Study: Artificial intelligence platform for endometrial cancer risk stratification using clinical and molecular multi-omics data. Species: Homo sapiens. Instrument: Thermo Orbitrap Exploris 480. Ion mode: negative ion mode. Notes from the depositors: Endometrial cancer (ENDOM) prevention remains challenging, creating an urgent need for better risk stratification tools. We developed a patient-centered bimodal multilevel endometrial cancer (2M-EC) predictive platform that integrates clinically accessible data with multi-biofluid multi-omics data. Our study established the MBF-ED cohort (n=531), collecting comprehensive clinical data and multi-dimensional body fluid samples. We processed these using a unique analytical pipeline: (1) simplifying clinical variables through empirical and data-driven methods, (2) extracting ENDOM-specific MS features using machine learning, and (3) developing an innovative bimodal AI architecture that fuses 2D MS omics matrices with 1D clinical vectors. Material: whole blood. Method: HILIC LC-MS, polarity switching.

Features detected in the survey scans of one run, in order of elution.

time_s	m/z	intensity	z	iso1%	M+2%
177	288.922	1.1e6	-	-	-
177	469.353	1.1e6	-	-	-
177	623.452	6.8e5	-	-	-
177	497.420	6.7e5	-	-	-
177	426.367	6.5e5	-	-	-
177	525.379	6.0e5	-	-	-
177	395.280	5.7e5	-	-	-
177	186.056	5.5e5	-	-	-
177	431.280	5.4e5	-	-	-
178	611.489	3.2e6	1	44	-
178	462.331	2.7e6	-	-	-
178	111.009	2.4e6	-	-	-
178	508.372	1.9e6	-	-	-
178	501.395	1.8e6	1	49	-
178	323.223	1.7e6	-	-	-
178	549.380	1.7e6	1	42	-
178	177.023	1.3e6	-	-	-
178	423.312	1.3e6	-	-	-
178	687.543	1.0e6	-	-	-
178	221.155	1.0e6	-	-	-
178	153.869	8.9e5	-	-	-
178	112.017	8.7e5	-	-	-
178	364.257	8.1e5	-	-	-
178	554.414	8.0e5	-	-	-
178	421.296	7.3e5	-	-	-
178	373.311	7.2e5	-	-	-
178	736.524	7.1e5	-	-	-
178	194.987	7.0e5	-	-	-
178	621.436	6.7e5	-	-	-
178	529.353	6.3e5	-	-	-
178	447.384	6.0e5	-	-	-
178	321.243	5.9e5	-	-	-
178	579.497	5.9e5	-	-	-
178	401.306	5.4e5	-	-	-
178	504.414	5.0e5	-	-	-
178	339.254	8.2e6	-	-	-
178	439.343	7.7e6	1	34	-
178	136.892	7.2e6	-	-	-
178	533.384	6.2e6	1	34	-
178	313.238	6.2e6	1	21	-
178	479.338	5.0e6	-	-	-
178	536.404	4.9e6	-	-	-
178	309.171	3.5e6	1	21	-
178	449.364	3.1e6	-	-	-
178	485.385	3.1e6	-	-	-
178	325.238	2.8e6	1	24	-
178	441.359	2.7e6	1	27	-
178	510.388	2.6e6	-	-	-
178	349.238	2.3e6	-	-	-
178	405.264	2.3e6	1	35	-
178	512.269	2.2e6	-	-	-
178	94.981	2.2e6	-	-	-
178	257.078	2.2e6	-	-	-
178	425.327	2.1e6	-	-	-
178	559.473	2.0e6	1	46	-
178	685.528	2.0e6	1	52	-
178	613.504	2.0e6	-	-	-
178	379.285	1.7e6	-	-	-
178	192.990	1.7e6	-	-	-
178	469.391	1.7e6	-	-	-
178	531.368	1.7e6	-	-	-
178	475.379	1.7e6	1	28	-
178	393.302	1.6e6	-	-	-
178	610.477	1.6e6	-	-	-
178	435.134	1.5e6	-	-	-
178	451.307	1.4e6	1	35	-
178	455.338	1.2e6	-	-	-
178	417.337	1.2e6	-	-	-
178	250.948	1.2e6	-	-	-
178	361.238	1.2e6	-	-	-
178	387.254	1.2e6	-	-	-
178	555.443	1.2e6	-	-	-
178	477.358	1.1e6	-	-	-
178	132.900	1.1e6	-	-	-
178	301.119	9.5e5	-	-	-
178	529.426	9.2e5	-	-	-
178	447.312	9.1e5	-	-	-
178	252.945	9.1e5	-	-	-
178	737.533	9.1e5	-	-	-
178	229.031	8.9e5	-	-	-
178	552.471	8.6e5	-	-	-
178	206.082	8.5e5	-	-	-
178	495.333	7.9e5	-	-	-
178	437.364	6.8e5	-	-	-
178	497.385	6.7e5	-	-	-
178	561.487	6.1e5	-	-	-
178	547.364	5.7e5	-	-	-
178	391.145	4.9e5	-	-	-
179	557.458	4.3e6	1	43	-
179	505.353	3.2e6	1	38	-
179	96.922	2.7e6	-	-	-
179	377.270	2.4e6	-	-	-
179	214.145	1.4e6	-	-	-
179	236.105	1.4e6	-	-	-
179	510.253	1.4e6	1	31	-
179	465.322	1.2e6	1	41	-
179	152.884	1.1e6	-	-	-
179	423.348	1.1e6	-	-	-
179	335.223	9.7e5	-	-	-
179	150.886	9.2e5	-	-	-
